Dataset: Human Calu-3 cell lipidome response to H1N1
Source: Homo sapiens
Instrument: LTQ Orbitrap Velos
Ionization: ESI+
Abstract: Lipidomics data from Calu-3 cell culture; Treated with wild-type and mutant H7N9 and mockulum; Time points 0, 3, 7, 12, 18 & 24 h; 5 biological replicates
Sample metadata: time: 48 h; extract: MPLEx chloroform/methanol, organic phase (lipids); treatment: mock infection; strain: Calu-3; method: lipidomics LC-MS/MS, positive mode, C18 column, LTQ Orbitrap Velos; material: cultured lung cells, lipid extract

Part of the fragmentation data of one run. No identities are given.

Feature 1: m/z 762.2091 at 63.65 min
| mass | Relative |
| --- | --- |
| 184.0256 | 52 |
| 280.9810 | 21 |
| 282.0084 | 15 |
| 283.0128 | 26 |
| 431.1009 | 17 |
| 433.0996 | 13 |
| 505.1270 | 27 |
| 506.1059 | 17 |
| 507.1411 | 26 |
| 620.6693 | 100 |

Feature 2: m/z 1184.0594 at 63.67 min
| mass | Relative |
| --- | --- |
| 471.3680 | 19 |
| 581.2481 | 22 |
| 699.6786 | 24 |
| 841.4420 | 23 |
| 927.6075 | 20 |
| 1046.3195 | 25 |
| 1065.9961 | 23 |
| 1130.0369 | 23 |
| 1166.0260 | 100 |
| 1167.0044 | 19 |

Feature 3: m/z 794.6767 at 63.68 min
| mass | Relative |
| --- | --- |
| 184.0709 | 10 |
| 252.2654 | 12 |
| 264.2651 | 100 |
| 282.2754 | 11 |
| 616.6306 | 5 |

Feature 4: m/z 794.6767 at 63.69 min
| mass | Relative |
| --- | --- |
| 264.2548 | 48 |
| 602.7550 | 4 |
| 614.6827 | 100 |
| 616.6862 | 14 |
| 632.6812 | 30 |

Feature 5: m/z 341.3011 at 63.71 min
| mass | Relative |
| --- | --- |
| 95.0844 | 19 |
| 97.1000 | 11 |
| 109.0998 | 12 |
| 111.1154 | 5 |
| 121.0995 | 3 |
| 123.1152 | 7 |
| 137.1305 | 3 |
| 285.2749 | 12 |
| 324.9816 | 3 |
| 341.3005 | 100 |

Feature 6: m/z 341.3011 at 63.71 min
| mass | Relative |
| --- | --- |
| 81.1147 | 9 |
| 85.1109 | 7 |
| 95.0384 | 13 |
| 97.0884 | 16 |
| 111.1152 | 17 |
| 123.1403 | 15 |
| 137.0541 | 12 |
| 165.2046 | 5 |
| 267.2571 | 65 |
| 285.3325 | 100 |

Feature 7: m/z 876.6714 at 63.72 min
| mass | Relative |
| --- | --- |
| 183.9525 | 100 |
| 493.3732 | 4 |
| 592.7281 | 5 |
| 764.5215 | 4 |
| 816.6382 | 9 |
| 817.6621 | 23 |
| 858.5331 | 9 |

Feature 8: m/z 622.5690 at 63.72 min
| mass | Relative |
| --- | --- |
| 184.1331 | 13 |
| 441.7006 | 9 |
| 563.3223 | 22 |
| 564.6354 | 24 |
| 566.0208 | 24 |
| 566.6526 | 18 |
| 594.5187 | 14 |
| 602.1305 | 13 |
| 604.6328 | 100 |
| 605.4398 | 39 |

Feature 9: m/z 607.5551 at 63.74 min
| mass | Relative |
| --- | --- |
| 95.0845 | 33 |
| 96.0877 | 12 |
| 97.1001 | 20 |
| 109.0998 | 20 |
| 110.1033 | 9 |
| 111.1155 | 9 |
| 121.0996 | 9 |
| 123.1154 | 10 |
| 135.1150 | 10 |
| 607.5491 | 100 |

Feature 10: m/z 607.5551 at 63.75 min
| mass | Relative |
| --- | --- |
| 265.2070 | 10 |
| 266.2258 | 7 |
| 267.1784 | 6 |
| 268.1819 | 4 |
| 283.2744 | 4 |
| 339.2652 | 43 |
| 515.5872 | 5 |
| 533.6322 | 5 |
| 551.3348 | 10 |
| 589.5809 | 100 |

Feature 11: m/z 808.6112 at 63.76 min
| mass | Relative |
| --- | --- |
| 264.1997 | 6 |
| 448.4669 | 8 |
| 600.6864 | 18 |
| 603.7040 | 7 |
| 625.2438 | 8 |
| 628.6302 | 44 |
| 646.7154 | 42 |
| 749.6492 | 100 |
| 765.5425 | 46 |
| 790.6766 | 15 |

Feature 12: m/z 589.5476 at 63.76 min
| mass | Relative |
| --- | --- |
| 95.0844 | 23 |
| 97.1000 | 100 |
| 109.0998 | 18 |
| 111.1155 | 51 |
| 121.0996 | 11 |
| 123.1153 | 11 |
| 125.1308 | 9 |
| 135.1150 | 10 |
| 265.2488 | 6 |
| 589.5480 | 9 |

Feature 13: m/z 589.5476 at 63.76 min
| mass | Relative |
| --- | --- |
| 135.0976 | 20 |
| 149.1071 | 26 |
| 163.1353 | 27 |
| 219.1725 | 22 |
| 233.1873 | 24 |
| 251.2468 | 22 |
| 265.2160 | 45 |
| 289.2902 | 100 |
| 321.3474 | 29 |
| 571.6054 | 43 |

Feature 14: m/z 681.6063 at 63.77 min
| mass | Relative |
| --- | --- |
| 341.3723 | 10 |
| 383.3750 | 13 |
| 384.4576 | 13 |
| 395.4583 | 10 |
| 407.3798 | 9 |
| 408.2591 | 9 |
| 417.3504 | 10 |
| 621.5211 | 10 |
| 663.6234 | 100 |
| 664.6765 | 25 |

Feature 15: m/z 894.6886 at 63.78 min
| mass | Relative |
| --- | --- |
| 184.0288 | 100 |
| 207.8935 | 38 |
| 490.4963 | 42 |
| 687.7480 | 40 |
| 709.7496 | 37 |
| 796.7843 | 43 |
| 812.6675 | 31 |
| 834.6160 | 38 |
| 835.5696 | 48 |
| 876.5934 | 50 |

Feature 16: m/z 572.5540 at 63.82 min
| mass | Relative |
| --- | --- |
| 164.0895 | 43 |
| 293.3329 | 66 |
| 303.2168 | 100 |
| 353.2144 | 45 |
| 383.4374 | 45 |
| 485.2470 | 31 |
| 516.7760 | 69 |
| 521.7986 | 74 |
| 537.5308 | 35 |
| 555.4116 | 38 |

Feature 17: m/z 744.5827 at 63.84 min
| mass | Relative |
| --- | --- |
| 184.0018 | 100 |
| 504.2917 | 6 |
| 603.5529 | 36 |
| 684.4868 | 13 |
| 685.6099 | 5 |

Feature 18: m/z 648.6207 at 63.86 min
| mass | Relative |
| --- | --- |
| 308.3406 | 8 |
| 327.2579 | 7 |
| 365.3475 | 15 |
| 504.1055 | 16 |
| 529.6791 | 9 |
| 554.5446 | 9 |
| 602.3778 | 11 |
| 618.6788 | 12 |
| 624.0333 | 18 |
| 630.4621 | 100 |

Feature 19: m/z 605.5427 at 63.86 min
| mass | Relative |
| --- | --- |
| 95.0844 | 18 |
| 97.1000 | 12 |
| 109.0998 | 15 |
| 111.1154 | 7 |
| 121.0996 | 7 |
| 123.1152 | 8 |
| 135.1150 | 7 |
| 264.2649 | 19 |
| 265.2531 | 14 |
| 605.5416 | 100 |

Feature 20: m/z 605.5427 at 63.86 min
| mass | Relative |
| --- | --- |
| 247.2906 | 14 |
| 264.2662 | 62 |
| 265.1861 | 100 |
| 267.3228 | 21 |
| 321.3031 | 14 |
| 341.3062 | 16 |
| 531.5954 | 12 |
| 575.7014 | 13 |
| 586.6008 | 37 |
| 587.6125 | 70 |

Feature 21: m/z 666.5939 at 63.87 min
| mass | Relative |
| --- | --- |
| 311.2900 | 100 |
| 312.2937 | 87 |

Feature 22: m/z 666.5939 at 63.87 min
| mass | Relative |
| --- | --- |
| 311.2534 | 100 |
| 312.3858 | 86 |
| 327.2413 | 5 |
| 339.3176 | 8 |
| 340.1889 | 5 |
| 367.2726 | 8 |
| 415.1061 | 6 |
| 632.6237 | 20 |
| 649.5126 | 13 |
| 650.5981 | 18 |

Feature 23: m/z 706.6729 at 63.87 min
| mass | Relative |
| --- | --- |
| 184.0708 | 100 |
| 580.3564 | 4 |

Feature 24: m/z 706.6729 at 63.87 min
| mass | Relative |
| --- | --- |
| 184.1059 | 81 |
| 519.5052 | 17 |
| 523.6394 | 16 |
| 579.4504 | 28 |
| 580.4491 | 100 |
| 581.4979 | 30 |
| 583.6163 | 20 |
| 649.0482 | 24 |
| 675.9326 | 16 |
| 689.7284 | 33 |

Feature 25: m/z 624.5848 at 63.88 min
| mass | Relative |
| --- | --- |
| 267.2603 | 5 |
| 286.2390 | 9 |
| 311.3176 | 6 |
| 339.2979 | 19 |
| 340.3529 | 27 |
| 341.3322 | 23 |
| 342.3590 | 22 |
| 564.6901 | 6 |
| 568.4599 | 8 |
| 606.6099 | 100 |

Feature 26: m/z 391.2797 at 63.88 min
| mass | Relative |
| --- | --- |
| 149.0213 | 100 |
| 167.0317 | 8 |
| 293.2993 | 14 |
| 391.2751 | 14 |

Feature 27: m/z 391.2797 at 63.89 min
| mass | Relative |
| --- | --- |
| 113.1354 | 4 |
| 149.0420 | 10 |
| 261.2456 | 4 |
| 279.2434 | 10 |
| 293.3385 | 9 |
| 294.2985 | 100 |
| 374.2341 | 4 |

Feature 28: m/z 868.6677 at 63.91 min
| mass | Relative |
| --- | --- |
| 184.0222 | 100 |
| 208.0609 | 4 |
| 661.6691 | 4 |
| 683.7012 | 4 |
| 781.6042 | 7 |
| 786.7227 | 8 |
| 808.6643 | 4 |
| 809.8116 | 8 |
| 850.1344 | 3 |
| 851.0039 | 3 |

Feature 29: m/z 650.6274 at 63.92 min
| mass | Relative |
| --- | --- |
| 95.0844 | 38 |
| 97.1000 | 35 |
| 109.0998 | 32 |
| 339.2842 | 31 |
| 340.2889 | 37 |
| 366.3051 | 28 |
| 368.3191 | 35 |
| 558.5255 | 36 |
| 632.5573 | 35 |
| 650.6308 | 100 |

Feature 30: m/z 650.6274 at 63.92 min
| mass | Relative |
| --- | --- |
| 266.2527 | 3 |
| 339.2916 | 4 |
| 340.3413 | 6 |
| 366.3370 | 3 |
| 367.3112 | 6 |
| 368.4035 | 7 |
| 558.5760 | 22 |
| 576.5909 | 16 |
| 632.6788 | 100 |
| 633.4771 | 5 |
